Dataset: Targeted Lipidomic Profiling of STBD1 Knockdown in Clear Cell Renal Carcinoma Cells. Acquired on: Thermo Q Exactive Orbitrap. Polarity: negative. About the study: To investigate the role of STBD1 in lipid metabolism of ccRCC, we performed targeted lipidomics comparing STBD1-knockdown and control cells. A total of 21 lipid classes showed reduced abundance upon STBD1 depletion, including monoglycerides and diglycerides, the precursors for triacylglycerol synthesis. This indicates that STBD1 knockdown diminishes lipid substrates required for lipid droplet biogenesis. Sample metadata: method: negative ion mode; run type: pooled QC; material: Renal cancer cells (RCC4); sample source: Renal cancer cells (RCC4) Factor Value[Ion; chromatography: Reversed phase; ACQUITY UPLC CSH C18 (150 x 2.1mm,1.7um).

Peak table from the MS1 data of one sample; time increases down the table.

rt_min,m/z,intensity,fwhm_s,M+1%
0.04,213.8728,2.5e4,13,-
0.04,330.6626,2.2e4,16,-
0.04,263.8662,7.4e4,6,-
0.04,390.8211,2.7e4,10,-
0.04,224.7625,2.7e4,16,-
0.04,351.8144,2.5e4,10,-
0.04,392.8195,2.2e4,16,-
0.04,240.9525,2.0e4,12,-
0.07,327.2178,2.4e4,12,-
0.07,244.8843,2.4e4,10,-
0.07,515.7739,2.3e4,7,-
0.07,499.3642,1.6e4,18,-
0.07,243.1239,1.6e4,13,-
0.09,342.8440,1.0e5,9,-
0.09,362.8755,2.8e4,41,-
0.09,591.7620,2.7e4,13,-
0.09,372.8396,2.6e4,9,-
0.09,368.8435,2.6e4,14,-
0.09,238.9734,2.5e4,10,-
0.09,626.7042,2.4e4,8,-
0.09,505.8009,2.2e4,16,-
0.09,355.8101,2.1e4,10,-
0.09,227.0922,2.1e4,11,-
0.09,241.8390,1.9e4,10,-
0.09,203.8360,1.9e4,13,-
0.09,446.7677,1.8e4,13,-
0.09,292.8965,1.7e4,12,-
0.12,370.8390,1.5e5,10,-
0.12,216.8766,1.3e5,13,-
0.12,369.8423,6.8e4,12,-
0.12,314.8175,5.8e4,11,-
0.12,322.8508,5.0e4,11,-
0.12,323.8495,3.9e4,12,-
0.12,282.7067,2.4e4,12,-
0.12,223.9115,2.4e4,13,-
0.12,475.7794,2.1e4,8,-
0.12,657.7495,1.9e4,15,-
0.15,233.8079,3.5e4,15,-
0.15,316.8149,2.7e4,7,-
0.15,326.8453,2.4e4,12,-
0.15,234.8556,2.3e4,12,-
0.15,240.9019,2.1e4,11,-
0.15,337.8763,2.0e4,15,-
0.15,255.9633,1.9e4,8,-
0.15,212.8845,1.7e4,13,-
0.18,243.8991,6.9e4,16,-
0.18,228.9444,3.1e4,15,-
0.18,245.8947,2.6e4,18,-
0.18,456.8614,2.1e4,18,-
0.18,210.8974,2.0e4,6,-
0.18,311.2018,1.8e4,34,-
0.18,542.8221,1.7e4,15,-
0.18,225.1130,1.5e4,24,-
0.20,226.9089,3.1e4,16,-
0.23,411.8809,3.3e4,11,-
0.23,231.8101,2.7e4,10,-
0.23,445.8319,1.5e4,10,-
0.26,206.7887,2.5e4,10,-
0.26,462.8790,2.0e4,11,-
0.26,204.9231,1.8e4,8,-
0.28,265.8510,3.1e4,6,-
0.28,255.8221,1.5e4,10,-
0.31,209.8334,1.1e5,6,-
0.31,219.8451,9.0e4,13,-
0.31,221.8422,5.9e4,13,-
0.31,251.7869,4.9e4,10,-
0.31,261.8161,3.6e4,5,-
0.31,249.7891,3.2e4,6,-
0.31,233.9143,2.3e4,13,-
0.31,248.9867,2.2e4,6,-
0.31,246.9107,1.9e4,18,-
0.31,257.8194,1.7e4,6,-
0.31,203.8440,1.7e4,8,-
0.31,267.8480,1.6e4,13,-
0.34,339.8748,5.2e4,14,-
0.34,219.8914,4.5e4,10,-
0.34,221.8886,3.8e4,13,-
0.34,253.7842,1.8e4,10,-
0.36,329.8461,1.5e5,21,16
0.36,353.9269,9.4e4,13,-
0.36,345.8950,7.4e4,16,-
0.36,241.7932,5.6e4,26,-
0.36,363.9557,5.0e4,17,-
0.36,243.7904,3.6e4,17,-
0.36,355.9240,2.9e4,14,-
0.36,206.8241,2.9e4,16,-
0.36,201.8016,2.5e4,8,-
0.36,241.7579,2.5e4,6,-
0.36,341.8718,2.4e4,11,-
0.36,333.8403,2.0e4,21,-
0.36,258.7740,1.5e4,11,-
0.39,227.7952,1.3e5,24,21
0.39,243.9529,1.1e5,22,-
0.39,343.8979,8.8e4,24,-
0.39,285.8562,5.8e4,17,-
0.39,223.8032,3.4e4,24,-
0.39,287.8533,3.1e4,24,-
0.39,297.7333,2.8e4,16,-
0.39,229.9008,2.6e4,17,-
0.39,261.8510,1.8e4,22,-
0.42,287.9036,1.7e5,21,-
0.42,229.8614,6.3e4,21,-
0.42,349.9035,2.6e4,22,-
0.42,367.7617,2.6e4,21,-
0.42,307.7225,1.8e4,19,-
0.42,220.8220,1.5e4,18,-
0.44,453.8522,1.1e5,21,40
0.44,243.9136,1.1e5,19,-
0.44,235.8270,4.8e4,16,-
0.44,477.9328,4.2e4,21,-
0.44,365.7642,3.7e4,21,-
0.44,363.7671,3.5e4,21,-
0.44,213.9184,2.8e4,19,-
0.44,470.9008,2.4e4,19,-
0.44,341.9036,2.1e4,8,-
0.44,217.8382,2.0e4,19,-
0.44,375.8287,2.0e4,22,-
0.44,283.2646,1.9e4,21,-
0.44,244.9042,1.8e4,8,-
0.44,1465.9674,1.5e4,22,-
0.47,274.8957,5.5e4,22,-
0.47,203.8571,5.2e4,17,-
0.47,342.8313,5.0e4,19,-
0.47,393.7950,5.0e4,17,-
0.47,213.8513,4.8e4,19,-
0.47,463.8804,3.4e4,21,-
0.47,365.7995,3.2e4,21,-
0.47,281.7872,3.0e4,16,-
0.47,403.8237,2.6e4,19,-
0.47,237.8170,2.4e4,22,-
0.47,323.7291,2.4e4,19,-
0.47,343.8518,2.1e4,18,-
0.47,387.2392,1.7e4,24,-
0.50,303.8986,1.5e5,19,29
0.50,325.7239,1.4e5,19,24
0.50,219.8324,1.3e5,22,-
0.50,441.8287,1.2e5,19,-
0.50,277.8746,6.5e4,21,30
0.50,218.8247,5.5e4,22,-
0.50,399.8863,4.5e4,19,-
0.50,692.8343,3.9e4,14,-
0.50,229.8539,3.6e4,17,-
0.50,487.7729,3.0e4,19,-
0.50,465.9091,2.4e4,21,-
0.50,226.8592,2.3e4,13,-
0.50,213.0766,2.0e4,29,-
0.50,257.8566,1.8e4,16,-
0.50,360.8254,1.8e4,14,-
0.52,297.7819,1.3e5,16,-
0.52,385.8861,1.2e5,17,38
0.52,302.7827,6.2e4,16,-
0.52,271.9086,5.2e4,19,-
0.52,313.8365,5.1e4,19,-
0.52,591.9101,4.7e4,16,59
0.52,221.8298,3.8e4,19,-
0.52,267.7866,3.5e4,16,-
0.52,271.1916,3.2e4,24,-
0.52,288.9041,3.0e4,21,-
0.52,316.7789,2.9e4,16,-
0.52,302.8075,2.8e4,19,-
0.52,421.7397,2.8e4,19,-
0.52,456.8504,2.7e4,19,-
0.52,315.7716,2.7e4,19,-
0.52,480.8575,2.2e4,17,-
0.52,451.8572,2.1e4,19,-
0.52,310.8419,2.1e4,18,-
0.52,255.1603,2.0e4,19,-
0.52,295.7364,1.9e4,13,-
0.52,578.8575,1.9e4,19,-
0.52,330.9963,1.8e4,19,-
0.55,358.8261,1.7e5,17,-
0.55,283.7814,1.7e5,17,-
0.55,467.9043,1.3e5,21,34
0.55,228.8535,1.2e5,21,-
0.55,284.7817,7.0e4,17,-
0.55,356.8318,3.4e4,21,-
0.55,240.9112,3.3e4,19,-
0.55,543.7483,3.2e4,14,-
0.55,399.7018,2.9e4,14,-
0.55,240.8901,2.7e4,14,-
0.55,217.8442,2.7e4,17,-
0.55,349.8045,2.7e4,21,-
0.55,322.7665,2.4e4,19,-
0.55,288.9336,2.2e4,17,-
0.55,357.8336,2.1e4,19,-
0.55,376.8892,1.8e4,6,-
0.55,356.9136,1.7e4,19,-
0.55,689.8392,1.7e4,11,-
0.55,268.7871,1.5e4,13,-
0.58,256.9062,2.0e5,19,-
0.58,298.7899,1.0e5,17,28
0.58,565.8348,8.0e4,14,36
0.58,244.8487,5.9e4,19,-
0.58,691.8347,5.3e4,13,-
0.58,301.9557,3.8e4,16,-
0.58,515.8062,3.2e4,16,47
0.58,220.8329,3.0e4,19,-
0.58,488.8711,2.5e4,14,-
0.58,267.1967,1.8e4,24,-
0.58,230.8617,1.6e4,18,-
0.58,340.8597,1.6e4,8,-
0.60,301.7845,1.9e5,17,-
0.60,517.8009,1.5e5,16,51
0.60,447.8177,1.1e5,16,26
0.60,236.8168,9.5e4,25,-
0.60,301.7754,8.2e4,17,-
0.60,338.9457,6.8e4,18,-
0.60,248.9676,6.5e4,16,-
0.60,223.8405,6.4e4,21,-
0.60,400.9388,5.1e4,14,-
0.60,489.7704,3.6e4,17,-
0.60,249.9705,3.6e4,27,-
0.60,279.8720,3.4e4,21,-
0.60,306.9064,3.3e4,11,-
0.60,577.8579,3.3e4,19,-
0.60,319.7709,3.2e4,17,-
0.60,343.8313,2.9e4,14,-
0.60,442.8810,2.8e4,17,-
0.60,400.7097,2.7e4,14,-
0.60,361.8056,2.6e4,14,-
0.60,693.8351,2.5e4,10,-
0.60,442.8295,2.5e4,21,-
0.60,256.8740,2.4e4,22,-
0.60,383.8915,2.3e4,11,-
0.60,395.7924,2.3e4,16,-
0.60,334.7457,1.9e4,11,-
0.60,328.7792,1.9e4,14,-
0.60,257.2122,1.7e4,22,-
0.60,510.8684,1.7e4,8,-
0.60,367.7967,1.6e4,16,-
0.63,312.8363,1.8e5,19,-
0.63,359.8261,5.4e4,17,-
0.63,213.8189,3.6e4,22,-
0.63,294.8699,2.4e4,16,-
0.63,394.7951,1.9e4,13,-
0.63,556.8580,1.8e4,16,-
0.63,420.8752,1.8e4,13,-
0.63,218.8492,1.7e4,16,-
0.63,270.2156,1.6e4,40,-
0.66,326.8883,1.9e5,19,26
0.66,222.8404,1.9e5,21,-
0.66,374.8937,4.7e4,19,-
0.66,284.7895,4.5e4,17,-
0.66,298.7822,3.8e4,16,-
0.66,295.8670,3.6e4,19,-
0.66,200.8462,3.3e4,16,-
0.66,215.8167,3.0e4,6,-
0.66,244.9139,2.7e4,19,-
0.66,321.7678,2.6e4,10,-
0.66,324.8938,2.2e4,19,-
0.66,396.8914,2.1e4,29,-
0.66,301.9041,1.8e4,17,-
0.68,298.8935,8.3e4,21,-
0.68,243.1965,2.2e4,37,-
0.68,215.1650,2.0e4,34,-
0.71,323.8113,1.7e5,25,-
0.71,265.7695,8.0e4,24,-
0.74,219.0871,2.4e4,33,-
0.76,258.1459,1.8e5,5,-
0.76,203.1033,9.5e4,5,-
0.76,341.1088,9.4e4,6,-
0.76,216.9337,8.5e4,9,-
0.76,213.1129,7.5e4,9,-
0.79,350.0721,1.3e5,5,-
0.79,289.1018,1.2e5,8,-
0.79,300.0472,1.0e5,6,-
0.79,234.9564,8.3e4,5,-
0.79,593.1303,7.4e4,5,-
0.79,211.0972,3.3e4,24,-
0.81,394.0996,1.5e5,5,-
0.81,594.8433,1.4e5,5,-
0.81,322.8933,1.4e5,5,-
0.81,243.1713,1.4e5,5,-
0.81,216.0681,1.2e5,5,-
0.81,285.0312,9.8e4,6,-
0.81,328.0590,8.8e4,9,-
0.81,612.3139,5.3e4,5,-
0.84,484.8710,1.6e5,6,-
0.84,244.9681,1.5e5,6,-
0.84,620.8457,1.3e5,5,-
0.84,552.8584,1.2e5,6,-
0.84,267.9920,1.2e5,6,-
0.84,416.8837,1.2e5,6,-
0.84,307.1123,1.0e5,8,-
0.84,688.8333,8.2e4,5,-
0.84,251.9891,7.0e4,6,-
0.84,610.8170,6.2e4,5,-
0.84,362.9384,6.0e4,6,-
0.84,319.9766,4.9e4,5,-
0.84,406.8547,4.7e4,5,-
0.84,264.0283,3.4e4,5,-
0.86,241.9735,1.0e5,6,-
0.86,286.9633,8.7e4,6,-
0.86,245.9663,6.2e4,6,-
0.86,280.9085,5.6e4,13,-
0.86,258.1823,3.6e4,13,-
0.86,323.0285,2.7e4,5,-
0.86,211.0358,2.3e4,6,-
0.89,720.7837,4.1e4,11,-
0.89,259.1124,3.6e4,8,-
0.92,736.7564,3.3e4,11,-
0.95,321.1281,1.2e5,8,-
0.95,223.0282,7.5e4,14,-
0.95,584.8067,5.1e4,10,-
0.95,516.8187,3.8e4,10,-
0.95,342.1017,3.3e4,10,-
0.95,600.7807,3.1e4,6,-
0.95,269.1395,2.5e4,14,-
0.95,271.0282,2.2e4,6,-
0.95,207.1388,2.1e4,16,-
0.97,297.0475,1.6e5,8,-
0.97,571.2220,1.6e5,6,32
0.97,253.1445,1.5e5,6,-
0.97,570.1205,1.4e5,6,-
0.97,270.2077,1.4e5,6,-
0.97,475.1977,1.3e5,6,-
0.97,529.1176,1.3e5,6,-
0.97,308.1903,1.3e5,6,-
0.97,348.8961,1.2e5,19,-
0.97,473.2829,1.1e5,8,-
0.97,511.1281,1.1e5,8,-
0.97,209.1544,1.0e5,8,-
0.97,377.2338,1.0e5,8,-
0.97,568.8326,9.8e4,11,-
0.97,329.2337,9.7e4,6,29
0.97,960.3009,9.5e4,6,45
0.97,500.8449,9.4e4,11,-
0.97,243.1601,9.3e4,9,-
0.97,311.2020,9.1e4,8,32
0.97,903.3760,8.9e4,6,-
0.97,229.1443,8.5e4,22,-
0.97,373.0457,8.3e4,6,-
0.97,351.2179,8.2e4,8,-
0.97,242.9368,7.6e4,10,-
0.97,510.2182,7.2e4,5,-
0.97,285.2074,7.1e4,11,-
0.97,227.1286,7.0e4,14,-
0.97,241.1444,6.5e4,10,-
0.97,532.2335,6.4e4,8,37
0.97,432.8575,6.2e4,11,94
0.97,267.1602,5.7e4,8,-
0.97,310.9243,5.5e4,13,-
0.97,364.8698,5.4e4,10,-
0.97,353.2336,5.4e4,6,-
0.97,379.2490,5.4e4,6,-
0.97,375.2181,5.4e4,6,-
0.97,490.8160,5.3e4,6,-
0.97,361.2387,5.2e4,6,-
0.97,448.3077,5.2e4,8,-
0.97,299.0267,4.8e4,13,-
0.97,287.2232,4.6e4,8,-
0.97,269.1315,4.4e4,6,-
0.97,393.2286,4.4e4,6,-
0.97,558.8034,4.4e4,8,-
0.97,319.9769,4.1e4,8,-
0.97,257.1394,4.0e4,10,-
0.97,327.2179,3.9e4,10,-
0.97,339.1451,3.9e4,8,-
0.97,335.2231,3.8e4,6,-
0.97,225.0074,3.6e4,11,-
0.97,325.2025,3.6e4,8,-
0.97,338.8671,3.6e4,6,-
0.97,788.7701,3.5e4,11,-
0.97,213.1493,3.3e4,10,-
0.97,400.2132,3.2e4,10,-
0.97,546.8376,3.2e4,8,-
0.97,560.8010,3.1e4,5,-
0.97,209.1179,3.1e4,11,-
0.97,319.1916,3.0e4,5,-
0.97,492.8132,3.0e4,5,-
0.97,539.9134,2.9e4,6,-
0.97,295.1553,2.8e4,11,-
0.97,462.8755,2.7e4,11,-
0.97,636.1285,2.6e4,6,-
0.97,411.2390,2.5e4,8,-
0.97,315.1817,2.5e4,6,-
0.97,349.2024,2.4e4,10,-
0.97,255.1602,2.4e4,13,-
0.97,299.0442,2.3e4,9,-
0.97,684.7439,2.3e4,5,-
0.97,614.8232,2.3e4,11,-
0.97,309.2074,2.2e4,11,-
0.97,299.1866,1.9e4,11,-
0.97,260.9164,1.8e4,16,-
0.97,283.1554,1.8e4,16,-
0.97,217.1443,1.7e4,14,-
0.97,359.2080,1.7e4,13,-
0.97,340.8676,1.6e4,14,-
0.97,836.6925,1.5e4,10,-
1.00,496.1197,1.9e5,8,31
1.00,834.3915,1.8e5,6,-
1.00,395.2440,1.4e5,6,25
1.00,297.1532,1.3e5,8,-
1.00,313.2388,1.0e5,9,17
1.00,352.2164,9.5e4,8,-
1.00,512.1148,7.5e4,6,-
1.00,355.0892,5.8e4,8,-
1.00,892.3132,5.6e4,6,-
1.00,223.1338,5.1e4,8,-
1.00,339.2179,4.9e4,8,-
